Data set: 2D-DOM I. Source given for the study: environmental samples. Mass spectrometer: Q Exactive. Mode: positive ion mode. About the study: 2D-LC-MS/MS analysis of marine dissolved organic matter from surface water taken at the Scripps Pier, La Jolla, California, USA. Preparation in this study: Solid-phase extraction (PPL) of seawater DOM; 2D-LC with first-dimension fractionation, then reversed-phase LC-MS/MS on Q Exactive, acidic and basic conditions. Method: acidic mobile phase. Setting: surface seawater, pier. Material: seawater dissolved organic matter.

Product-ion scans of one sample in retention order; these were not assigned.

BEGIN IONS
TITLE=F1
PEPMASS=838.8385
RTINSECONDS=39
90.977 28
158.964 46
226.952 100
294.939 5
362.926 28
430.914 21
END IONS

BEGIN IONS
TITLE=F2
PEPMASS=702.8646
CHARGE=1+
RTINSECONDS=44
90.977 35
158.964 47
226.952 100
294.938 5
362.926 18
430.912 5
END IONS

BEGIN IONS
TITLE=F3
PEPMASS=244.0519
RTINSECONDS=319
135.104 16
148.112 3
163.136 6
169.086 2
170.055 30
188.065 5
199.989 21
215.013 57
216.021 2
244.052 100
END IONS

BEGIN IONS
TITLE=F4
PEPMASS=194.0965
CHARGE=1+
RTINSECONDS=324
107.049 1
120.081 5
135.044 10
194.097 100
END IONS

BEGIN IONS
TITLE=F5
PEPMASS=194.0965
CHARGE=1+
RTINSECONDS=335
107.049 2
135.044 27
194.097 100
END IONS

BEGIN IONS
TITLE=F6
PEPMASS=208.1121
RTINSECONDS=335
84.960 100
102.971 26
120.981 16
125.986 17
143.997 51
162.007 6
167.013 12
208.112 42
END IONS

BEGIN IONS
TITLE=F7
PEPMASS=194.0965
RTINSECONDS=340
107.049 3
135.044 37
194.097 100
END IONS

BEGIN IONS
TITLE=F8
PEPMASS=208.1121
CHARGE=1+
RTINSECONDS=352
84.960 100
102.971 25
120.981 16
125.986 18
143.997 50
162.007 6
167.013 12
208.112 56
END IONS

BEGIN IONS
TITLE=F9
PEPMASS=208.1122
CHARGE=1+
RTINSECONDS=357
84.960 100
102.971 26
120.981 15
125.986 18
143.997 50
162.007 6
167.013 12
208.112 84
END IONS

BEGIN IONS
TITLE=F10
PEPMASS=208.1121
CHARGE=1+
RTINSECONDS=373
84.960 91
102.971 23
120.981 13
125.986 15
143.997 45
162.007 5
167.013 10
208.112 100
END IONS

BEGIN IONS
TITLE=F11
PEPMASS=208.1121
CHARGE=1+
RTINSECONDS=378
84.960 100
102.971 24
120.981 15
125.986 16
143.997 46
162.007 5
167.013 11
208.113 37
END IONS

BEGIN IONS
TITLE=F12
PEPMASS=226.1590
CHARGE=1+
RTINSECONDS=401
84.960 15
102.971 3
114.956 1
116.002 1
120.981 1
134.013 1
143.997 6
161.970 2
162.007 20
180.019 3
182.096 3
183.104 4
185.024 6
226.159 100
END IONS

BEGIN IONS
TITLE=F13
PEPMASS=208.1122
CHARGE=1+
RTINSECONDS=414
84.960 100
102.971 24
120.981 16
125.986 18
134.060 10
143.997 49
162.007 5
167.013 11
208.112 38
END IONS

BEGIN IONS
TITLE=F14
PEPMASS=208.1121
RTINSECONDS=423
84.960 100
102.971 25
120.981 15
125.986 18
143.997 48
162.007 6
167.013 11
208.112 59
END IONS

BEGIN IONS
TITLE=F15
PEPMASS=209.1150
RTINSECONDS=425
84.960 5
120.081 61
121.085 100
209.115 7
END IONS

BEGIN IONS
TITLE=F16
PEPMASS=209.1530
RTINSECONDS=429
120.081 50
121.084 100
END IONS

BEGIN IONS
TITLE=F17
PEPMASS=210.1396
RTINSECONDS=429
86.956 4
120.081 100
121.084 83
122.088 67
210.139 35
END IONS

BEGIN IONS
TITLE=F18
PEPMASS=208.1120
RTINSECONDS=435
84.960 92
102.971 22
120.081 100
120.981 13
125.986 16
143.997 40
162.007 4
167.013 9
208.112 81
END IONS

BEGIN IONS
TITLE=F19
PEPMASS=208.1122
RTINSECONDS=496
84.960 100
102.971 26
120.981 15
125.986 17
143.997 46
162.007 5
167.013 11
208.112 71
END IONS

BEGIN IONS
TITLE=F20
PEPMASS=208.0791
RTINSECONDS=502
84.960 100
102.971 26
120.981 16
125.986 18
143.997 48
162.007 6
167.013 12
208.079 27
END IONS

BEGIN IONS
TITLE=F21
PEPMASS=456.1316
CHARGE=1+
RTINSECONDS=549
384.178 24
420.155 56
456.132 100
END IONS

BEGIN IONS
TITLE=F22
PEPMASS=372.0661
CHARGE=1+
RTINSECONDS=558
98.985 100
138.055 6
174.992 34
202.107 7
251.000 17
283.263 40
327.009 9
END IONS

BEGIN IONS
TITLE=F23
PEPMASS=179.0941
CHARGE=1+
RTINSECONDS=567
107.074 6
134.060 83
150.055 8
151.063 100
164.071 6
179.094 37
END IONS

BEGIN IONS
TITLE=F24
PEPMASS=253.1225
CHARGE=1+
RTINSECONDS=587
105.034 19
106.037 10
175.076 85
193.102 9
207.081 9
207.117 6
220.088 4
235.112 100
253.121 63
END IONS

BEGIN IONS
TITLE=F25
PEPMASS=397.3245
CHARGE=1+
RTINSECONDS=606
321.327 12
379.314 68
397.325 100
END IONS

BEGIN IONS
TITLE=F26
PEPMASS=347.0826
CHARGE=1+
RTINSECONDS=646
87.045 5
109.102 6
113.027 4
131.071 7
196.124 4
306.197 5
347.083 100
END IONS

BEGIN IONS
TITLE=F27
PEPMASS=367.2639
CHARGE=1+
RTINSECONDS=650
90.029 3
95.086 6
109.102 3
184.207 4
293.212 7
326.203 10
356.310 3
367.264 100
END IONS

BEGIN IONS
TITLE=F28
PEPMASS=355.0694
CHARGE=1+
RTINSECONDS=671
91.058 100
114.074 21
268.978 28
285.010 80
303.020 27
355.070 73
END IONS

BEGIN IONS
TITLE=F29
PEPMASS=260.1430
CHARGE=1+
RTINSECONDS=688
231.117 1
244.111 1
245.097 3
245.135 5
260.143 100
END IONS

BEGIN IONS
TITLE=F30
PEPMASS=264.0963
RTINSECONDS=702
108.076 1
156.969 1
206.790 1
221.118 2
223.064 2
225.044 3
227.023 1
235.147 4
249.073 15
249.164 15
264.097 100
END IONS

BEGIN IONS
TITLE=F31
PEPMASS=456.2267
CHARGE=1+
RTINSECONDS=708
105.001 5
138.934 58
168.945 74
196.939 5
214.950 100
END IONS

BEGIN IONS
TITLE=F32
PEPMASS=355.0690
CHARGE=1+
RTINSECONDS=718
91.058 100
93.038 4
103.076 5
114.074 17
268.980 25
285.010 77
303.020 23
348.091 5
355.070 69
END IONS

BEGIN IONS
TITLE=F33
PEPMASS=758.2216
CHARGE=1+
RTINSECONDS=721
91.058 34
114.074 4
149.045 17
167.056 35
221.085 6
225.044 19
227.022 5
239.095 24
281.051 11
283.030 6
285.011 9
299.028 5
299.062 100
303.021 4
344.978 13
355.069 16
359.029 37
415.039 8
429.088 18
503.107 4
END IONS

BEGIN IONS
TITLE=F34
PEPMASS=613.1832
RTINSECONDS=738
91.058 23
223.064 22
224.064 13
225.043 27
226.043 15
227.022 7
239.095 5
240.095 4
281.050 9
282.051 7
283.030 8
284.031 7
285.009 12
286.009 10
297.083 9
298.083 9
299.062 100
300.062 95
355.070 23
356.070 36
357.068 9
358.068 9
374.082 7
END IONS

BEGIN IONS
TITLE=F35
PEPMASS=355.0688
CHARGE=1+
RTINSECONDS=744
91.058 100
93.037 5
114.074 20
268.978 25
285.009 82
303.020 24
355.069 83
END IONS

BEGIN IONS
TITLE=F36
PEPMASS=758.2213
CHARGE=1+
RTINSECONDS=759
91.058 37
93.984 5
149.046 13
167.055 32
221.083 9
225.043 16
239.095 24
281.052 13
295.106 8
299.061 100
344.976 13
355.069 9
359.029 43
415.037 9
429.088 14
447.348 6
503.108 10
572.626 6
END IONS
